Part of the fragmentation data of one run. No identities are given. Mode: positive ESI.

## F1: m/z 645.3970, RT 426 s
[149.024,32] [207.065,79] [207.072,40] [240.233,999] [241.241,93] [247.098,26] [265.109,58] [285.291,33] [305.065,24] [355.087,33] [413.126,22] [423.288,102] [423.301,71] [424.298,20] [434.279,35] [435.278,21] [445.259,51] [445.271,23] [447.265,26] [558.829,22] [583.259,320] [584.256,63] [584.279,72] [585.250,78] [628.320,39] [629.312,23]

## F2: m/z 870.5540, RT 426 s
[205.108,13] [240.234,53] [316.195,12] [333.778,21] [346.234,13] [423.289,87] [424.295,16] [445.258,27] [445.278,77] [446.284,121] [447.272,185] [448.282,104] [524.827,11] [555.212,12] [631.297,20] [632.299,18] [661.830,11] [662.392,15] [685.344,12] [703.368,10] [766.326,17] [809.545,10] [845.574,15] [853.858,14] [862.936,26] [865.617,22] [866.611,10] [870.557,999]

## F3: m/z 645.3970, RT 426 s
[149.022,153] [157.047,77] [189.052,114] [207.068,999] [208.075,96] [215.100,233] [240.228,250] [247.100,243] [265.104,502] [266.117,111] [305.070,92] [356.084,89] [363.103,113] [363.123,94] [364.111,159] [413.114,132] [413.674,92] [439.158,112] [453.154,108] [520.330,78] [524.122,91] [526.294,134] [538.343,141] [562.272,85] [583.296,75] [584.259,103] [635.892,166] [645.399,99]

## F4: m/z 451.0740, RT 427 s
[114.097,37] [121.023,37] [127.012,71] [127.021,67] [149.023,502] [150.030,42] [171.005,279] [172.006,30] [185.059,58] [191.111,30] [205.049,151] [207.065,683] [208.066,38] [208.076,61] [227.124,29] [229.047,999] [230.046,35] [230.057,47] [240.233,32] [245.037,45] [263.083,60] [263.097,146] [302.114,33] [303.100,50] [303.182,33] [343.239,44] [352.114,29] [410.147,34]

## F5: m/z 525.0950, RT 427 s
[121.101,98] [149.033,107] [163.070,100] [165.139,155] [193.122,98] [205.052,102] [207.063,164] [229.050,666] [229.077,95] [230.050,166] [247.065,316] [247.077,220] [248.073,183] [262.116,102] [263.086,127] [263.100,193] [265.110,999] [279.093,107] [279.119,100] [299.165,111] [301.119,346] [305.101,114] [412.189,143] [453.116,254] [453.130,123] [463.367,132] [493.157,95] [523.406,93]

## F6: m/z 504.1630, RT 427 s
[112.113,26] [121.058,25] [149.024,496] [161.059,30] [189.066,80] [205.051,546] [206.053,63] [206.065,24] [207.066,518] [208.064,35] [239.135,20] [263.091,999] [264.091,35] [265.110,548] [266.111,48] [266.121,33] [309.147,21] [364.146,22] [381.140,54] [404.189,20] [427.240,21]

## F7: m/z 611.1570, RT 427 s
[149.023,173] [159.065,181] [171.005,72] [201.171,118] [207.066,842] [215.090,89] [247.054,63] [247.065,132] [265.098,163] [265.108,554] [265.118,221] [266.114,225] [305.091,188] [306.097,97] [365.131,79] [387.096,165] [387.113,554] [388.116,127] [406.267,143] [453.115,999] [453.141,68] [454.122,218] [470.275,65] [491.260,115] [494.277,82] [502.888,73] [504.261,84] [560.300,63]

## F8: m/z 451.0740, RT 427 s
[121.029,20] [121.036,31] [149.023,538] [149.030,217] [150.028,39] [160.041,24] [171.007,274] [186.075,29] [205.050,145] [207.065,999] [208.073,49] [212.092,27] [213.166,33] [229.047,976] [230.049,56] [230.059,21] [263.085,89] [263.098,118] [291.154,21] [303.093,23] [335.197,22] [341.267,28] [351.161,28] [410.181,26]

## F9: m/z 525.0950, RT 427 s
[145.033,101] [149.031,446] [162.098,143] [178.914,153] [203.075,166] [203.083,194] [205.044,171] [207.067,262] [229.049,999] [230.055,114] [247.065,227] [247.073,209] [247.105,106] [248.075,119] [263.095,197] [265.103,534] [265.118,394] [266.113,104] [279.115,122] [301.117,736] [305.098,174] [320.232,106] [453.106,260] [453.124,166] [459.866,192] [467.087,289] [517.280,127] [525.094,205]

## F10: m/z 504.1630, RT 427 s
[128.076,38] [133.084,33] [149.024,631] [150.037,32] [161.063,59] [176.151,21] [183.075,45] [189.054,65] [189.062,27] [205.052,529] [205.125,22] [206.051,39] [207.068,541] [208.065,24] [208.073,21] [263.092,999] [264.043,21] [264.100,36] [265.109,383] [265.121,86] [266.119,48] [270.099,29] [273.187,32] [293.153,23] [381.149,29] [429.131,20]

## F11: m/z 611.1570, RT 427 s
[149.021,191] [159.066,70] [164.085,47] [169.125,49] [207.067,523] [208.076,55] [215.100,82] [229.052,60] [247.060,135] [265.109,663] [272.100,91] [305.101,251] [311.202,49] [344.157,54] [347.073,108] [387.105,429] [387.122,109] [399.191,48] [405.114,91] [453.115,999] [454.095,47] [454.115,105] [512.289,68] [527.302,144] [553.141,59] [565.255,115] [581.832,56] [602.379,55]

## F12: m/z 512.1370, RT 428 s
[149.018,30] [149.028,55] [189.052,27] [190.057,31] [207.067,334] [208.070,76] [209.070,29] [229.048,32] [229.061,21] [230.050,44] [247.058,25] [265.108,787] [266.111,999] [267.111,91] [306.106,43] [307.086,38] [339.160,35] [364.146,27] [393.160,25] [409.159,99] [453.115,21] [454.121,138] [455.114,30] [471.228,22]

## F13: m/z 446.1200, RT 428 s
[149.025,999] [150.030,30] [157.095,26] [181.062,45] [189.055,135] [205.051,589] [206.052,57] [207.063,401] [207.077,161] [208.064,40] [208.078,34] [241.235,48] [263.093,222] [264.095,47] [267.231,26] [297.039,245] [298.036,30] [308.295,25] [311.056,104] [347.153,26] [353.071,366] [354.063,29] [354.077,27] [355.085,260] [369.094,126] [369.107,35] [411.111,127] [412.120,37]

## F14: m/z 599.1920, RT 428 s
[113.058,205] [164.074,166] [207.059,217] [210.159,205] [215.061,142] [229.043,359] [229.055,728] [265.104,999] [273.092,142] [279.170,166] [319.205,138] [327.165,249] [335.103,141] [335.120,383] [388.203,415] [425.156,162] [429.261,158] [445.261,474] [479.161,806] [480.181,288] [527.245,146] [540.067,249] [541.162,142] [548.908,201] [553.305,162] [581.255,182] [581.926,245] [589.621,138]

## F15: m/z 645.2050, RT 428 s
[149.023,188] [189.058,31] [204.145,34] [207.066,999] [208.068,128] [208.083,29] [233.084,49] [247.097,175] [247.108,72] [248.110,71] [265.108,189] [266.114,54] [273.161,33] [305.070,35] [335.117,97] [355.080,45] [356.101,40] [363.112,44] [375.190,29] [413.120,38] [413.134,40] [421.145,34] [519.142,38] [523.111,29] [526.210,44] [582.257,48] [628.238,28] [636.422,30]

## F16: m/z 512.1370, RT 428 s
[139.081,21] [149.027,44] [189.056,28] [207.066,127] [208.072,151] [209.071,27] [215.051,29] [229.047,25] [230.054,65] [265.108,852] [266.110,999] [267.108,102] [267.119,47] [315.166,26] [337.986,21] [363.146,28] [364.145,55] [365.152,20] [454.117,117] [455.124,41] [455.173,21]

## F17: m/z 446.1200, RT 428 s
[84.084,28] [115.075,29] [149.023,999] [150.030,110] [189.055,102] [190.059,36] [205.050,207] [205.061,116] [206.044,40] [206.053,27] [207.067,668] [208.069,91] [208.079,42] [240.232,79] [241.237,58] [263.086,209] [263.097,133] [263.110,64] [265.114,44] [281.052,28] [297.039,315] [297.069,33] [311.059,114] [351.098,29] [353.065,368] [355.081,311] [369.093,33] [411.109,96]

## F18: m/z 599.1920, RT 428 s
[207.068,170] [211.099,88] [229.045,999] [229.074,89] [249.199,90] [256.162,85] [258.084,181] [259.104,90] [265.107,707] [265.118,365] [266.109,98] [273.092,218] [291.148,173] [297.055,101] [335.104,137] [358.205,143] [396.996,88] [421.112,106] [422.184,90] [467.357,93] [479.170,93] [512.096,96] [523.158,82] [535.201,96] [571.281,201] [582.277,93] [582.340,188] [583.239,85]

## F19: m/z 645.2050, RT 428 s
[149.027,417] [157.047,33] [189.065,39] [191.079,33] [207.064,999] [207.077,301] [208.074,52] [215.089,31] [215.110,27] [229.053,28] [247.101,367] [265.107,243] [265.121,49] [266.107,29] [266.129,38] [305.064,29] [345.115,48] [355.098,44] [363.089,28] [363.108,47] [386.715,87] [413.122,119] [421.158,47] [485.339,31] [570.170,29] [587.184,33] [609.172,28] [627.222,39]

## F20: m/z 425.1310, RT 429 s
[131.093,228] [133.066,169] [200.110,154] [207.062,189] [220.107,198] [240.213,152] [240.232,999] [241.229,543] [241.245,603] [242.084,213] [242.236,463] [242.247,316] [247.134,198] [248.130,198] [255.080,228] [259.138,268] [260.129,298] [275.157,164] [277.140,189] [280.195,184] [280.231,352] [292.194,154] [304.092,154] [305.155,193] [344.238,213] [367.119,565] [380.243,208] [407.251,208]

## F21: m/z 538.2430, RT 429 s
[99.049,54] [149.025,405] [165.097,63] [169.150,59] [170.118,99] [189.054,89] [207.056,124] [207.067,584] [208.077,92] [215.080,57] [228.159,190] [238.147,390] [239.153,64] [240.171,73] [256.151,191] [265.107,999] [265.118,365] [266.111,109] [281.177,64] [287.101,75] [296.258,162] [315.221,68] [317.232,70] [357.031,67] [456.258,68] [459.283,110] [466.425,88] [496.240,74]

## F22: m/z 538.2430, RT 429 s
[103.043,67] [121.036,68] [121.070,122] [149.023,156] [150.028,81] [155.014,122] [157.050,73] [170.124,84] [189.058,89] [207.063,474] [207.076,232] [228.153,65] [228.169,64] [229.165,64] [238.146,130] [239.143,68] [244.993,67] [256.153,220] [256.167,177] [265.108,999] [265.125,164] [266.113,149] [266.127,73] [281.127,70] [309.259,165] [314.149,154] [403.141,79] [521.218,68]

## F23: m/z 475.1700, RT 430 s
[107.085,24] [125.100,32] [193.097,30] [207.071,78] [229.143,204] [247.059,999] [248.056,75] [248.071,66] [329.217,24] [394.181,21] [435.199,38] [457.320,47]

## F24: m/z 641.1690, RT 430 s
[141.107,97] [171.074,188] [200.114,129] [207.063,174] [229.075,412] [265.104,121] [269.098,412] [279.142,118] [287.110,258] [360.090,109] [387.110,185] [432.422,188] [435.114,999] [435.133,689] [436.120,339] [436.144,190] [447.006,182] [469.082,118] [469.278,97] [476.791,171] [493.158,342] [493.180,400] [540.065,109] [551.249,144] [596.374,229] [618.715,109] [625.122,97] [635.361,150]

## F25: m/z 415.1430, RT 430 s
[87.051,672] [121.107,753] [131.088,803] [147.013,639] [147.131,770] [149.024,985] [151.074,459] [178.119,508] [242.087,868] [243.095,786] [244.054,541] [273.069,475] [289.162,442] [294.289,999] [295.104,688] [299.109,442] [299.124,639] [300.119,442] [316.198,475] [327.045,917] [333.176,672] [334.870,590] [352.108,622] [356.071,508] [369.255,491] [381.284,541] [398.171,442] [398.185,630]

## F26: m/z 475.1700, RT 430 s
[99.048,22] [125.097,29] [171.103,94] [210.155,20] [229.145,181] [247.058,999] [248.060,21] [248.071,26] [265.119,29] [338.763,29] [348.115,21]

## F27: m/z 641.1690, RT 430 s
[149.022,104] [171.058,122] [171.069,91] [205.086,111] [207.061,249] [207.070,104] [229.070,446] [247.118,109] [269.099,312] [269.116,321] [287.114,298] [318.696,165] [352.780,92] [390.943,99] [395.083,109] [395.102,165] [435.101,672] [435.128,999] [436.127,269] [453.176,131] [493.190,356] [494.160,128] [494.177,129] [545.355,140] [598.293,104] [631.861,283] [631.922,92] [632.290,128]

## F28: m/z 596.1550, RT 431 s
[89.063,52] [100.113,29] [115.079,55] [149.021,71] [149.030,57] [202.063,105] [202.072,32] [207.070,158] [227.084,55] [265.108,871] [266.114,59] [287.092,52] [301.066,30] [301.084,98] [305.102,41] [350.129,100] [359.102,32] [371.095,33] [372.107,92] [391.085,34] [422.136,80] [453.119,226] [465.118,42] [508.162,115] [509.179,30] [524.153,999] [524.169,333] [525.162,278]

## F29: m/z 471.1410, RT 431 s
[99.087,29] [149.026,420] [156.083,48] [175.121,37] [175.154,29] [189.053,88] [189.061,49] [201.208,31] [206.047,45] [207.066,559] [208.065,85] [229.048,42] [229.058,34] [235.115,40] [235.124,77] [239.946,30] [249.096,32] [253.128,52] [265.107,999] [265.137,40] [266.114,84] [294.132,51] [307.052,52] [355.080,65] [414.142,38] [414.157,30] [431.176,36] [431.192,37]

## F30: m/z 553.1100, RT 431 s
[149.025,72] [155.034,20] [171.008,36] [172.024,23] [207.065,308] [207.075,126] [208.078,27] [229.047,999] [230.051,69] [363.104,44] [363.118,37] [365.119,26] [365.132,21] [387.099,35] [395.073,106] [396.084,22] [413.115,45] [413.136,48] [435.102,97] [436.110,57] [453.107,45] [453.128,32] [454.121,31]

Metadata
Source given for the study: cover crops
Study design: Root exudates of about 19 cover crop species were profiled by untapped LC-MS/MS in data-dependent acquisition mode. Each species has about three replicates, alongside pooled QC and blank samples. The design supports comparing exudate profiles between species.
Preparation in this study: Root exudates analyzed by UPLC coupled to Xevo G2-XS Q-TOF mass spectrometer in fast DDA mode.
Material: root exudate
Project: CoverCrop RootExudates LCMS/MS DDA
